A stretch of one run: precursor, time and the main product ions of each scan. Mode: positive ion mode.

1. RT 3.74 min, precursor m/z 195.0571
strong (>30%): 110.0245 132.9154 138.0255 195.0566
medium (5-30%): 70.8994 83.0063 90.8947 122.9989 139.0289 142.9149 150.9310 155.9365
weak (<5%): 72.8785 101.8992 107.0026 108.9105 108.9944 111.0259 116.9385

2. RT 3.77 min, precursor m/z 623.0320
strong (>30%): 477.9837 540.0026 623.0317
medium (5-30%): 289.9235 331.9385 351.9444 393.9601 413.9681 415.9631 455.9809 457.9773 475.9874 541.0054 558.0141
weak (<5%): 353.9401 478.9848

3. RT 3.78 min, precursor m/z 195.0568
strong (>30%): 138.0256 150.9314 195.0565
medium (5-30%): 72.8799 108.9931 110.0247 111.0087 122.9989 132.9165 139.0273 142.9159 155.9358 173.9509
weak (<5%): 70.9004 83.0061 90.8962 106.9987 111.9381 133.0345

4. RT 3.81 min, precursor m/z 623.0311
strong (>30%): 540.0030 623.0316
medium (5-30%): 289.9236 331.9374 351.9473 393.9596 413.9674 415.9622 455.9798 475.9880 477.9832 541.0051 558.0135
weak (<5%): 457.9771

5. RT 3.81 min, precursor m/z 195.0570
strong (>30%): 138.0255 195.0566
medium (5-30%): 68.9861 83.0064 98.9243 110.0236 122.9981 132.9170 142.9142 150.9301 168.9488
weak (<5%): 72.8800 80.9889 90.8960 108.9903 122.0253 123.0354 124.0703 139.0284 173.9494

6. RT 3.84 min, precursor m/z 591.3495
strong (>30%): 278.1705
medium (5-30%): 233.1070 279.1744

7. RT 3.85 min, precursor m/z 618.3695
strong (>30%): 278.1704
medium (5-30%): 233.1067 279.1742 477.9834 540.0027 558.0139
weak (<5%): 393.9614 475.9891

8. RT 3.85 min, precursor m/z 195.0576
strong (>30%): 138.0249
medium (5-30%): 72.8820 90.8948 110.0238 122.9956 132.9172 139.0304 142.9172 150.9306 178.0437 179.0454 192.0550 195.0573
weak (<5%): 71.8942 83.0067 115.0050 130.9214 130.9581 155.9352 168.9472 191.0319

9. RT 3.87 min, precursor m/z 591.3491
strong (>30%): 278.1704
medium (5-30%): 233.1073 279.1741

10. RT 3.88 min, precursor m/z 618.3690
strong (>30%): 278.1704
medium (5-30%): 233.1077 279.1738 477.9835 540.0024 558.0124
weak (<5%): 234.1111 280.1787 393.9583 415.9640 455.9804 475.9878

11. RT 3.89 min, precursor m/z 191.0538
strong (>30%): 189.0381 191.0538
medium (5-30%): 165.0341 178.0450
weak (<5%): 132.9186

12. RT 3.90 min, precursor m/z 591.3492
strong (>30%): 278.1702
medium (5-30%): 233.1073 279.1735
weak (<5%): 234.1095

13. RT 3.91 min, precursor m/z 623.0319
strong (>30%): 540.0034 623.0328
medium (5-30%): 278.1715 279.1748 331.9374 351.9480 393.9595 413.9667 415.9622 455.9787 475.9880 477.9840 541.0032 558.0123
weak (<5%): 289.9248

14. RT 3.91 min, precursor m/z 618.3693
strong (>30%): 278.1706 540.0034
medium (5-30%): 233.1068 279.1742 331.9381 393.9595 413.9688 415.9630 455.9796 475.9890 477.9840 558.0130
weak (<5%): 234.1105 289.9242 351.9481

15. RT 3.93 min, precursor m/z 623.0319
strong (>30%): 540.0031 558.0140 623.0312
medium (5-30%): 278.1692 289.9226 331.9388 351.9478 393.9580 413.9668 415.9626 455.9804 475.9889 477.9828 541.0058
weak (<5%): 125.9485 279.1746 353.9430

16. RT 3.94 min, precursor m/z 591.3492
strong (>30%): 278.1705
medium (5-30%): 233.1070 279.1739

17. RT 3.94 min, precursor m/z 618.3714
strong (>30%): 278.1702 540.0027
medium (5-30%): 233.1085 279.1744 331.9401 393.9602 413.9678 415.9618 455.9793 475.9890 477.9828 558.0146
weak (<5%): 280.1773 289.9242 353.9420 541.0074

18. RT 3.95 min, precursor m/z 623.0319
strong (>30%): 477.9833 540.0034 558.0145 623.0323
medium (5-30%): 278.1717 331.9395 351.9477 393.9615 413.9676 415.9637 455.9815 475.9871 541.0048
weak (<5%): 125.9488 279.1727 289.9235 353.9427 457.9756 478.9867 559.0152

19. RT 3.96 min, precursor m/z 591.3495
strong (>30%): 278.1700
medium (5-30%): 233.1071 279.1734

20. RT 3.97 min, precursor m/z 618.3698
strong (>30%): 278.1700 477.9824 540.0023
medium (5-30%): 233.1078 279.1735 289.9242 331.9392 351.9482 393.9593 413.9698 415.9631 455.9798 475.9860 541.0084 558.0145
weak (<5%): 280.1783 287.9289 373.9530 457.9753

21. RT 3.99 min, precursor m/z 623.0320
strong (>30%): 477.9825 540.0034 623.0325
medium (5-30%): 278.1701 289.9237 331.9380 351.9446 393.9596 413.9677 415.9619 455.9804 475.9872 541.0050 558.0135
weak (<5%): 279.1731 353.9409 395.9533 457.9793 559.0129

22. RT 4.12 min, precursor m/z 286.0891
strong (>30%): 268.0755
medium (5-30%): 184.0789 212.0788 269.0785 286.0878
weak (<5%): 185.0843 213.0838

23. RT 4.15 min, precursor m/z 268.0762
strong (>30%): 184.0802 212.0789 268.0761
weak (<5%): 185.0826 196.0832 213.0836 240.0775

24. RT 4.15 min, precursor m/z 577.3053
strong (>30%): 278.1705
medium (5-30%): 233.1073 279.1738
weak (<5%): 322.0912

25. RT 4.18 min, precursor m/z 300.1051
strong (>30%): 268.0758
medium (5-30%): 184.0797 212.0791 269.0793 286.0887

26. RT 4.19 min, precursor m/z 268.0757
strong (>30%): 184.0801 212.0786 268.0761
medium (5-30%): 156.0436 185.0855
weak (<5%): 196.0827 213.0812 240.0803

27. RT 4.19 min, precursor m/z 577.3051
strong (>30%): 278.1702
medium (5-30%): 233.1076 234.1127 279.1728 322.0894
weak (<5%): 105.0213

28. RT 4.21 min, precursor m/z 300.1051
strong (>30%): 268.0757
medium (5-30%): 184.0796 212.0788 269.0792
weak (<5%): 286.0900

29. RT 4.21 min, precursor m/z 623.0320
strong (>30%): 322.0894 540.0030 623.0320
medium (5-30%): 323.0915 331.9391 393.9598 413.9673 415.9630 455.9808 475.9875 477.9832 541.0062 558.0157
weak (<5%): 289.9245 351.9463 457.9738

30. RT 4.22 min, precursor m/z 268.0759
strong (>30%): 184.0799 212.0789 268.0751
medium (5-30%): 213.0819 240.0784
weak (<5%): 104.9453 121.0554 132.9887

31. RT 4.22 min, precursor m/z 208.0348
strong (>30%): 70.9209 122.9608 124.0425 126.9567 131.0445 140.9713 145.9811 150.0269 184.0800

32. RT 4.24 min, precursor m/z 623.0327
strong (>30%): 322.0893 623.0318
medium (5-30%): 323.0924 393.9594 477.9833 540.0029 558.0140
weak (<5%): 331.9401 413.9661 415.9641 455.9801 475.9868

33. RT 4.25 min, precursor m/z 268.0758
strong (>30%): 184.0796 212.0784 268.0749
medium (5-30%): 98.9249 185.0835 211.0978 213.0777 239.0591
weak (<5%): 119.0368 161.0649 211.0571

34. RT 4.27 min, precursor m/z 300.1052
strong (>30%): 268.0760
medium (5-30%): 184.0797 212.0789 269.0797 286.0880

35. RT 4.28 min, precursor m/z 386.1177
strong (>30%): 229.0826 230.0893 231.0981 386.1169
medium (5-30%): 106.0167 107.9964 155.9743 157.0119 215.0647 232.0990 311.0632 320.1370
weak (<5%): 202.0681 214.0553 245.0796 293.0474 305.1114

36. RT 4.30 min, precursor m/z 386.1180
strong (>30%): 229.0831 230.0877 386.1206
medium (5-30%): 106.0175 107.9961 133.0327 155.9761 157.0125 202.0690 215.0663 231.0962 293.0502 297.0545 305.1071
weak (<5%): 70.0059 94.9981 191.0478 222.9404 277.0745 294.0491

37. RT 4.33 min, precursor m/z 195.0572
strong (>30%): 138.0263
medium (5-30%): 83.0064 90.8951 108.9915 110.0234 122.9974 132.9170 139.0282 142.9161 150.9308 195.0576
weak (<5%): 98.9239 114.9069 129.9544 168.9416 173.9518

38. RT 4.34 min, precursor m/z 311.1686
strong (>30%): 153.0171 209.0893
medium (5-30%): 81.0160 104.9869 108.9803 110.9973 119.0415 125.0181 149.0199 155.9747 156.0413 163.0773 181.0890 191.0741 210.0918 237.0893 238.0637
weak (<5%): 135.0022 137.0529 183.1033 196.9806

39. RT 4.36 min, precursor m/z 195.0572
strong (>30%): 138.0259
medium (5-30%): 90.8960 108.9923 110.0248 122.9981 132.9174 142.9144 150.9306 195.0571
weak (<5%): 72.8794 83.0060 113.9180 139.0270

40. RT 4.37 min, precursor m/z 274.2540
strong (>30%): 274.2539
medium (5-30%): 91.0024 98.9233 117.0229 129.0282 155.0479 178.0447 191.0541 205.0724 218.0831 233.1071 256.2411
weak (<5%): 70.0068 88.0225 93.0181 102.0404 105.0226 106.0390 115.0077 168.9515 179.0478 190.0443 193.0736 203.0563 204.0623 257.2432

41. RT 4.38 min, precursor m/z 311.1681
strong (>30%): 209.0891 268.0757
medium (5-30%): 116.9384 123.0350 125.0169 149.0194 153.0162 156.0355 191.0763 210.0928 212.0754 237.0854 286.0923
weak (<5%): 81.0149 111.0000 131.0392 139.0317 145.0632 163.0031 163.0734 181.0165 181.0880 184.0777 238.0611 282.0505 285.0822 295.2026

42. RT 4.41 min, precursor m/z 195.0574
strong (>30%): 138.0255 184.0793 195.0562
medium (5-30%): 83.0071 106.9996 110.0238 115.0074 122.9982 132.9158 134.9548 139.0318 142.9149 148.9347 150.9301 168.9452 185.0835
weak (<5%): 90.8936 111.0322 129.0179 150.9679 155.9372 156.0453

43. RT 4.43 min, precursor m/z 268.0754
strong (>30%): 184.0798 212.0790 268.0758
medium (5-30%): 185.0833 213.0823
weak (<5%): 156.0435 240.0773

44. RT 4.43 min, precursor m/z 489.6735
strong (>30%): 333.0986 342.1039
medium (5-30%): 268.0759 314.0698 319.0817 328.0871 343.1067 489.6739
weak (<5%): 334.1004

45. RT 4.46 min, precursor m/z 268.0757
strong (>30%): 184.0798 212.0788 268.0757
medium (5-30%): 185.0833 213.0823
weak (<5%): 156.0445

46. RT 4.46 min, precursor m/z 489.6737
strong (>30%): 333.0985 342.1039
medium (5-30%): 268.0758 314.0699 319.0819 328.0870 343.1068 489.6748
weak (<5%): 334.0999 336.1070

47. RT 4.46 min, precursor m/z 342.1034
strong (>30%): 268.0756
medium (5-30%): 212.0770 269.0789 286.0885 314.0703
weak (<5%): 328.0862 329.0181 339.1166 340.1209 342.1024

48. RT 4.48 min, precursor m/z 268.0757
strong (>30%): 184.0797 212.0790 268.0755
medium (5-30%): 185.0829 213.0822
weak (<5%): 156.0437 196.0812 240.0789

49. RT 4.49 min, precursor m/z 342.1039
strong (>30%): 268.0757
medium (5-30%): 212.0820 269.0788 286.0889 328.0898
weak (<5%): 270.0841 340.1181

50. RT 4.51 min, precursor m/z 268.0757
strong (>30%): 184.0799 212.0791 268.0759
medium (5-30%): 185.0832 213.0821
weak (<5%): 156.0435 196.0818

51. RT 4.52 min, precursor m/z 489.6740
strong (>30%): 333.0987 342.1036
medium (5-30%): 268.0751 314.0709 319.0810 328.0871 336.1055 343.1071 489.6742
weak (<5%): 329.0899 334.1017

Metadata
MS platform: impact HD
Preparation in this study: Cultures in diluted BHI, anaerobic, 48 h; extracted with 50% methanol-water; UltiMate 3000 UPLC, Kinetex C18 column (50x2.1 mm, 1.7 um), Maxis Impact Q-TOF, ESI positive mode.
Sample: run type: pooled QC
Study: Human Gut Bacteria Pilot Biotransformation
